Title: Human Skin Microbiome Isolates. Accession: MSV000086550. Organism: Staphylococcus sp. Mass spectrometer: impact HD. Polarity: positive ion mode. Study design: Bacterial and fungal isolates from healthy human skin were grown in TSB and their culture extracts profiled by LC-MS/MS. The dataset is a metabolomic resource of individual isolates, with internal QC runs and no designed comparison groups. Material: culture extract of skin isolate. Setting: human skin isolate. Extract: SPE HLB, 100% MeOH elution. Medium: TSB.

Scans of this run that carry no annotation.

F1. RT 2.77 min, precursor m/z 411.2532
strong (>30%): 153.0765 169.1097 181.0748 197.1069 215.1197 298.1627
medium (5-30%): 70.0264 86.0608 98.0627 112.0810 113.0393 139.0952 141.1119 154.0801 167.0935 170.1128 185.1435 198.1110 216.1232 299.1663
weak (<5%): 110.0394 127.0578

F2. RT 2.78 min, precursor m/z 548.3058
strong (>30%): 136.0482 183.1267 230.0954 286.1620
medium (5-30%): 70.0267 72.0425 86.0603 129.0737 133.0328 169.1096 184.1300 189.1010 197.1070 201.1028 211.1247 213.0674 215.1206 217.1135 229.1364 235.1264 244.1118 279.1206 287.1659
weak (<5%): 110.0393 120.0511 147.0499 212.1269 233.1118 245.1119 263.1226

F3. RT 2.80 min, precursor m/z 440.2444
strong (>30%): 147.0497 244.1123
medium (5-30%): 70.0264 86.0610 110.0389 111.0599 129.0732 130.0211 136.0473 167.1306 169.1095 195.1282 223.1238 227.0840 245.1145
weak (<5%): 84.0087 84.0449 120.0501 168.1348 197.1068 215.1201 226.1015

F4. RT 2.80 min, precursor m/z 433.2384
strong (>30%): 263.1235
medium (5-30%): 70.0267 141.0749 143.0907 264.1266
weak (<5%): 72.0425 166.0621 169.0731 334.1644

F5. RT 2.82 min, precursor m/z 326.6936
strong (>30%): 70.0265 130.0211 147.0500 169.1098 185.1429 244.1125
medium (5-30%): 72.0426 84.0087 86.0610 128.0783 170.1128 183.1269 197.1075 211.1250 213.1406 217.0995 227.0846 245.1154 310.2003
weak (<5%): 115.0557 186.1460

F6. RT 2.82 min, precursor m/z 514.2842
strong (>30%): 229.1366
medium (5-30%): 70.0265 159.0516 187.0492 230.1397
weak (<5%): 183.1268

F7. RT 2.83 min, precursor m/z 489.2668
strong (>30%): 70.0266 116.0399 136.0478 183.1270 211.1244 233.1109 261.1081 263.1233 279.1197
medium (5-30%): 86.0613 98.0264 120.0503 126.0253 137.0509 184.1299 201.1030 212.1272 215.1194 217.1132 229.1364 234.1139 244.1120 245.1121 246.1156 262.1091 264.1271 280.1214 374.1977 376.1776 377.1823 489.2678
weak (<5%): 129.0734 166.0630 181.0753 235.1251

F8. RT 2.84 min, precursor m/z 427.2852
strong (>30%): 215.1196
medium (5-30%): 70.0265 72.0426 86.0610 169.1095 183.1266 185.1425 211.1244 216.1226

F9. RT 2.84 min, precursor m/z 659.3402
strong (>30%): 245.0969
medium (5-30%): 217.1143 246.1002 268.1502 392.1739 489.2302 490.2330 657.3222
weak (<5%): 70.0266

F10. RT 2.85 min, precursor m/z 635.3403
strong (>30%): 217.1010 314.1589
medium (5-30%): 70.0267 86.0607 183.1267 196.0395 211.1242 218.1031 245.1106 277.0710 296.1471 315.1621 360.1826
weak (<5%): 195.0909 391.2250 419.2213 427.2480

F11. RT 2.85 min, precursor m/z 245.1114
strong (>30%): 120.0504 154.0479
medium (5-30%): 70.0267 98.0263 103.0217 153.0398 155.0518 172.0883 217.1145 245.1102

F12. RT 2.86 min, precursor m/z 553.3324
strong (>30%): 212.0833 229.1366
medium (5-30%): 70.0265 167.0575 183.1269 184.0855 195.0553 211.1242 213.0866 230.1402 245.0963 267.1192 308.1494 309.1332 325.1759 326.1637 343.1876 440.2448 441.2481 553.3321
weak (<5%): 239.1216

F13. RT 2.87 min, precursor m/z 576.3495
strong (>30%): 110.0398 183.1268 211.1245 223.1368 251.1339 326.1960
medium (5-30%): 70.0270 116.0398 138.0386 178.1110 184.1300 206.1086 212.1278 224.1390 229.1363 245.0979 252.1368 327.1991 461.2819 576.3488
weak (<5%): 439.2864 462.2853

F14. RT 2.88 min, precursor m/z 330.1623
strong (>30%): 70.0265 120.0506 141.0747 143.0909 171.0892 217.1141 245.0978
medium (5-30%): 72.0423 84.0086 102.0218 110.0396 116.0395 130.0212 146.0706 148.0346 169.0735 169.1099 194.1017 197.1069 218.1177 225.0801 227.0844 229.1359 246.1025 268.1492 273.1445 288.1570 316.1539
weak (<5%): 86.0613 121.0544 208.0531 245.1487 298.1410

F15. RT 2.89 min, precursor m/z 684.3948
strong (>30%): 230.0957 243.1174 356.2087
medium (5-30%): 86.0610 185.1429 213.0678 215.1201 231.0988 244.1204 329.1706 357.2118 427.2856 455.2816

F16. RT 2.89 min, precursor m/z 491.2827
strong (>30%): 136.0478 229.1366
medium (5-30%): 70.0266 230.1398 235.1265
weak (<5%): 137.0512 183.1270

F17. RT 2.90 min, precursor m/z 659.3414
strong (>30%): 245.0970
medium (5-30%): 70.0266 217.1144 246.1004 268.1504 392.1740 489.2300 657.3228
weak (<5%): 171.0890 490.2335

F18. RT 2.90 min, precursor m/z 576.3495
strong (>30%): 110.0397 183.1268 211.1245 223.1368 244.1122 251.1341 326.1964
medium (5-30%): 70.0266 116.0403 120.0503 138.0385 147.0499 178.1109 184.1300 191.0961 206.1088 212.1278 219.0943 224.1397 229.1366 245.1136 252.1368 327.2000 461.2824 462.2854 576.3488
weak (<5%): 86.0605 439.2864

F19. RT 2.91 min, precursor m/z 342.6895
strong (>30%): 86.0608 215.1199 243.1166
medium (5-30%): 70.0263 72.0425 84.0086 110.0399 116.0391 132.0735 133.0326 183.0907 183.1266 184.0940 185.0490 185.1427 197.1073 211.1246 213.0668 216.1218 230.0964 244.1205 319.0859
weak (<5%): 138.0634

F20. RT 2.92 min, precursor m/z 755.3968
strong (>30%): 212.0835 229.1369 440.2448
medium (5-30%): 86.0610 167.0575 184.0858 195.0554 213.0863 230.1398 244.1125 309.1374 316.1389 343.1878 413.1959 441.2479 527.2433 755.3959
weak (<5%): 70.0266 226.1005 423.2182

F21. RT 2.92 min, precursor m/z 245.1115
strong (>30%): 120.0507 154.0480
medium (5-30%): 70.0264 98.0265 103.0212 121.0539 153.0404 155.0509 172.0881 217.1138 245.1118
weak (<5%): 126.0491

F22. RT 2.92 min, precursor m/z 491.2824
strong (>30%): 70.0264 136.0476 183.1271 229.1363 245.1115 266.0984
medium (5-30%): 86.0620 120.0509 137.0515 183.0545 199.0872 211.1245 217.1145 227.0845 229.1001 230.1396 235.1270 246.1135 344.1708 351.1930
weak (<5%): 183.0909 238.1008 247.1134 263.1230

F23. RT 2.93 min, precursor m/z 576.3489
strong (>30%): 110.0395 183.1270 211.1243 223.1368 244.1125 251.1338 326.1955
medium (5-30%): 70.0268 86.0610 116.0400 120.0504 138.0387 147.0502 178.1112 184.1300 191.0958 206.1094 212.1275 219.0934 224.1388 229.1362 245.1128 252.1361 300.1783 327.1982 376.1775 461.2830 576.3486
weak (<5%): 215.1196 217.1112 227.0846 462.2850

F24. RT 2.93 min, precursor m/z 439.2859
strong (>30%): 229.1368 326.1960
medium (5-30%): 70.0267 86.0610 98.0264 126.0253 183.1268 211.1243 230.1397 327.1991
weak (<5%): 195.0911

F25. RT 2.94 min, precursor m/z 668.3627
strong (>30%): 212.0835 229.1367 440.2447
medium (5-30%): 70.0266 167.0574 184.0860 195.0554 201.1030 213.0861 230.1399 309.1352 326.1605 343.1875 441.2476
weak (<5%): 423.2180

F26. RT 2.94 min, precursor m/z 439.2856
strong (>30%): 229.1366 326.1963
medium (5-30%): 70.0267 86.0609 98.0266 126.0257 183.1267 195.0917 211.1241 230.1398 327.1997

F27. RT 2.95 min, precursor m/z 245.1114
strong (>30%): 120.0507 154.0479
medium (5-30%): 70.0266 98.0264 103.0219 121.0536 153.0401 155.0506 172.0886 217.1144 245.1114
weak (<5%): 111.9950

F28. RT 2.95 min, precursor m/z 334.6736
strong (>30%): 156.0764 167.0574 201.1025 212.0834 229.1367
medium (5-30%): 70.0266 86.0609 125.0418 141.0751 183.0902 183.1263 184.0848 195.0552 202.1059 230.1399 239.1221 264.1186 267.1190 309.1332
weak (<5%): 88.0043 213.0846 229.0999 263.1238 326.1607

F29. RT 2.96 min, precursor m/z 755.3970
strong (>30%): 156.1128 230.0953 313.1638 426.2536 525.3248
medium (5-30%): 86.0608 157.1159 212.0836 229.1364 243.1168 244.1129 245.1088 285.1682 301.1374 314.1656 329.1714 356.2093 427.2550 440.2455 441.2441 526.3276
weak (<5%): 197.1074 213.0684 215.1196 226.0997 230.1386 753.4483

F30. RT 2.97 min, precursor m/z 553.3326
strong (>30%): 229.1365 326.1959
medium (5-30%): 70.0266 155.0925 200.1187 228.1156 230.1396 327.1990
weak (<5%): 126.0256 183.0908 195.0911

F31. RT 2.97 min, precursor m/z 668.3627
strong (>30%): 212.0833 229.1366 440.2447
medium (5-30%): 70.0263 167.0570 184.0854 195.0559 201.1024 213.0866 230.1394 244.1125 245.0968 309.1341 326.1581 343.1873 423.2181 441.2466 601.2970
weak (<5%): 243.1179

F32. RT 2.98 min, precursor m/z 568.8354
strong (>30%): 230.0955
medium (5-30%): 70.0265 129.0735 133.0326 143.0906 213.0673 226.1004 231.0980 339.1921 468.2408 469.2447

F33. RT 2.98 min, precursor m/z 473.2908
strong (>30%): 86.0611 215.1198 243.1171
medium (5-30%): 70.0267 87.0642 102.0220 110.0391 116.0407 118.0564 120.0510 122.0411 129.0735 154.1342 170.0942 183.1271 197.1075 197.1438 211.1611 216.1228 225.1405 229.1383 231.1528 235.1363 239.1578 244.1184 263.1340
weak (<5%): 84.0087 84.0450 217.1190 226.1021

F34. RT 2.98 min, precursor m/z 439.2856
strong (>30%): 183.1265 211.1248 229.1367 326.1963
medium (5-30%): 70.0266 86.0608 98.0267 116.0400 126.0252 184.1307 215.1195 230.1401 327.1982
weak (<5%): 120.0506 136.0477 185.1421 195.0916 212.1279 394.1865

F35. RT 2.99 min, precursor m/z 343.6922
strong (>30%): 70.0265 169.0843 197.0823 214.1105 229.1364
medium (5-30%): 112.0555 120.0506 127.0576 140.0544 142.0701 154.0718 155.0561 157.0831 170.0874 183.1264 186.1132 215.1130 217.1144 230.1398 274.1403 294.1436 310.1863 311.1710
weak (<5%): 115.0553

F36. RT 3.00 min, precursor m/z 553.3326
strong (>30%): 229.1367 326.1961
medium (5-30%): 70.0265 200.1187 228.1163 230.1398 327.1992
weak (<5%): 155.0925 195.0912

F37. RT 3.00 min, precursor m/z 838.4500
strong (>30%): 230.0955 337.2129 365.2094 594.3237 595.3266 838.4492
medium (5-30%): 155.0562 183.1269 217.1147 245.1121 252.1181 338.2158 366.2124 399.1955 440.2454 512.2842 577.2964 581.3436 596.3287 609.3394 610.3419 741.3951

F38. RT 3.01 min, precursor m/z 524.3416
strong (>30%): 169.1096 197.1074
medium (5-30%): 70.0263 86.0608 116.0402 120.0509 136.0478 170.1127 183.1267 185.1425 198.1096 211.1251 213.1402 215.1195 217.1140 233.1098 245.1114 261.1078 263.1239 310.2003 312.1794
weak (<5%): 229.1368 408.1828

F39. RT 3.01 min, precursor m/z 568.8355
strong (>30%): 230.0954
medium (5-30%): 70.0264 86.0610 129.0732 133.0336 136.0481 169.1090 183.1270 213.0674 215.1188 217.1133 226.0999 229.1375 231.0982 244.1137 339.1924 468.2408 469.2286
weak (<5%): 143.0906 171.0897 197.1069 200.1196 227.0852 242.1327 243.1178 340.1848

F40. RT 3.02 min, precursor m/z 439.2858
strong (>30%): 183.1268 211.1243
medium (5-30%): 70.0266 86.0611 116.0400 184.1303 212.1277 229.1366 324.2167 326.1961
weak (<5%): 98.0266 126.0257 439.2855
